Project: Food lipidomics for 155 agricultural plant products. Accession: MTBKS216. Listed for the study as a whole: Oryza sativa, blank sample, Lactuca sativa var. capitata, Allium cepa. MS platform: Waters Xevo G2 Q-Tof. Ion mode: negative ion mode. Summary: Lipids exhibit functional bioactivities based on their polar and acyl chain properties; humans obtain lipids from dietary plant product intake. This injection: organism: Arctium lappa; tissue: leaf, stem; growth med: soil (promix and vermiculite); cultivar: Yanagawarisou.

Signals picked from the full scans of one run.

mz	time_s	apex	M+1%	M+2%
821.500	152	1.6e2	-	-
653.416	152	5.7e2	-	-
187.860	152	2.0e2	-	-
257.813	152	2.0e2	-	-
109.041	153	6.5e2	-	-
905.515	153	2.4e2	-	-
867.514	153	2.4e2	-	-
124.053	153	2.2e2	-	-
696.486	153	1.7e2	-	-
646.418	153	6.7e2	26	-
756.465	153	5.9e2	19	-
636.399	153	4.9e2	-	-
696.468	153	2.4e2	-	-
805.519	153	2.0e2	-	-
637.386	153	3.7e2	-	-
654.421	153	1.7e2	-	-
697.488	153	2.4e2	-	-
485.291	153	2.1e2	-	-
845.469	153	1.8e2	-	-
750.446	154	3.6e2	-	-
672.457	154	3.2e2	-	-
791.484	154	1.5e2	-	-
219.845	154	4.7e2	-	-
162.838	154	3.6e2	-	-
693.442	154	3.4e2	-	-
853.502	154	2.9e2	-	-
141.864	154	2.8e2	-	-
919.483	154	2.1e2	-	-
459.314	154	1.8e2	-	-
791.426	154	3.1e2	-	-
664.425	155	3.5e2	-	-
873.526	155	2.2e2	-	-
669.451	155	4.3e2	-	-
796.482	155	3.0e2	-	-
195.808	155	4.0e2	-	-
904.477	155	2.1e2	-	-
853.481	155	5.8e2	66	-
221.842	156	4.5e2	-	-
775.482	156	2.1e2	-	-
857.485	156	6.2e2	-	-
109.037	156	5.8e2	-	-
694.456	156	3.4e2	-	-
750.463	156	3.1e2	-	-
822.499	156	1.5e2	-	-
849.494	156	5.8e2	-	-
805.508	156	5.7e2	-	-
693.456	156	3.9e2	-	-
760.248	156	1.8e2	-	-
107.024	156	1.5e2	-	-
903.476	156	3.2e2	-	-
142.881	156	2.8e2	-	-
772.462	156	2.1e2	-	-
457.302	157	2.6e2	-	-
847.484	157	1.7e2	-	-
843.491	157	3.9e2	-	-
806.490	157	1.8e2	-	-
821.513	157	2.9e2	-	-
123.057	157	1.9e2	-	-
257.823	157	1.9e2	-	-
322.712	157	2.7e2	-	-
121.041	157	1.5e2	-	-
842.499	158	4.8e2	-	-
734.448	158	1.7e2	-	-
136.051	158	1.5e2	-	-
856.494	158	3.8e2	-	-
850.515	158	2.8e2	-	-
132.869	158	1.7e2	-	-
839.476	158	1.6e2	-	-
634.402	158	4.9e2	-	-
106.040	158	3.1e2	-	-
865.498	158	2.2e2	-	-
162.835	158	2.9e2	-	-
854.461	158	2.5e2	-	-
855.487	159	6.1e2	-	-
199.804	159	5.3e2	-	-
805.511	159	5.0e2	-	-
144.879	159	2.1e2	-	-
673.464	159	2.4e2	-	-
257.813	159	2.0e2	-	-
219.845	160	6.2e2	-	-
134.868	160	1.8e2	-	-
160.844	160	2.4e2	-	-
425.161	160	1.8e2	-	-
463.259	161	2.0e2	-	-
842.497	161	6.7e2	-	-
968.567	161	5.0e2	-	-
693.450	161	4.0e2	-	-
697.472	161	2.2e2	-	-
672.459	161	2.4e2	-	-
793.475	161	1.9e2	-	-
995.555	162	6.3e2	-	-
853.491	162	3.0e2	-	-
1067.526	162	2.3e2	-	-
425.170	162	1.8e2	-	-
1011.571	162	2.2e2	-	-
1006.547	162	1.7e2	-	-
635.390	162	6.1e2	53	-
109.042	162	5.9e2	-	-
1030.557	162	4.9e2	-	-
850.496	162	2.5e2	-	-
130.040	162	1.5e2	-	-
999.578	162	6.8e2	36	-
670.469	162	1.5e2	-	-
1049.542	163	5.4e2	-	-
1035.574	163	2.6e2	-	-
1065.541	163	6.0e2	-	-
851.504	163	3.6e2	-	-
762.241	163	3.9e2	-	-
1005.540	163	3.8e2	-	-
219.848	163	3.2e2	-	-
1051.581	163	2.7e2	-	-
180.842	164	5.1e2	-	-
1081.549	164	2.6e2	-	-
1047.516	164	2.1e2	-	-
1005.471	164	2.0e2	-	-
164.836	164	1.6e2	-	-
1055.559	164	1.5e2	-	-
1015.568	164	6.4e2	-	-
950.567	164	5.0e2	-	-
840.492	164	2.3e2	-	-
109.036	164	4.7e2	-	-
731.459	164	3.0e2	-	-
694.460	164	1.6e2	-	-
950.546	164	4.9e2	-	-
953.569	164	3.9e2	-	-
866.488	164	2.2e2	-	-
144.878	164	2.0e2	-	-
985.533	165	4.5e2	78	-
1042.448	165	2.1e2	-	-
1051.544	165	1.9e2	-	-
850.510	165	4.1e2	-	-
646.397	165	2.4e2	-	-
557.098	165	2.3e2	-	-
465.302	165	1.5e2	-	-
124.052	166	3.8e2	-	-
322.711	166	2.1e2	-	-
752.456	166	1.6e2	-	-
219.848	166	6.6e2	-	-
996.555	166	5.4e2	-	-
144.884	166	2.6e2	-	-
142.881	166	1.8e2	-	-
255.822	166	2.5e2	-	-
320.714	166	2.2e2	-	-
197.811	166	4.2e2	-	-
838.532	167	1.9e2	-	-
758.470	167	5.6e2	49	-
755.457	167	4.2e2	-	-
422.342	167	4.2e2	-	-
120.055	167	1.7e2	-	-
695.460	167	6.4e2	-	-
858.436	167	3.3e2	-	-
845.459	167	2.4e2	-	-
847.491	168	6.7e2	52	-
195.810	168	5.1e2	-	-
435.311	168	4.4e2	-	-
691.423	168	2.2e2	-	-
995.553	168	1.9e2	-	-
835.504	168	1.6e2	-	-
755.447	168	5.7e2	-	-
856.532	168	2.8e2	-	-
221.847	168	2.9e2	-	-
148.051	169	1.9e2	-	-
127.049	169	1.8e2	-	-
199.804	169	5.1e2	-	-
672.470	169	2.0e2	-	-
167.877	169	1.7e2	-	-
123.058	169	1.8e2	-	-
853.527	169	1.8e2	-	-
162.838	169	2.7e2	-	-
833.518	169	2.3e2	-	-
195.813	170	4.6e2	-	-
320.720	170	2.8e2	-	-
324.714	170	1.8e2	-	-
855.514	170	2.6e2	-	-
645.413	170	2.4e2	-	-
199.809	170	3.7e2	-	-
832.509	170	2.2e2	-	-
158.974	170	1.9e2	-	-
690.435	170	2.3e2	-	-
106.038	170	2.2e2	-	-
851.526	171	1.8e2	-	-
106.042	171	2.7e2	-	-
755.455	171	2.2e2	-	-
997.555	171	2.0e2	-	-
109.039	171	6.9e2	-	-
695.467	171	5.8e2	-	-
199.803	172	5.6e2	-	-
219.845	172	5.3e2	-	-
121.038	172	1.7e2	-	-
459.303	172	1.5e2	-	-
664.451	172	3.8e2	-	-
162.842	172	3.2e2	-	-
989.563	172	2.6e2	-	-
944.581	172	1.8e2	-	-
672.469	172	4.8e2	-	-
124.050	172	2.9e2	-	-
100.933	172	2.8e2	-	-
257.818	172	2.7e2	-	-
221.844	172	6.1e2	-	-
786.498	172	3.4e2	-	-
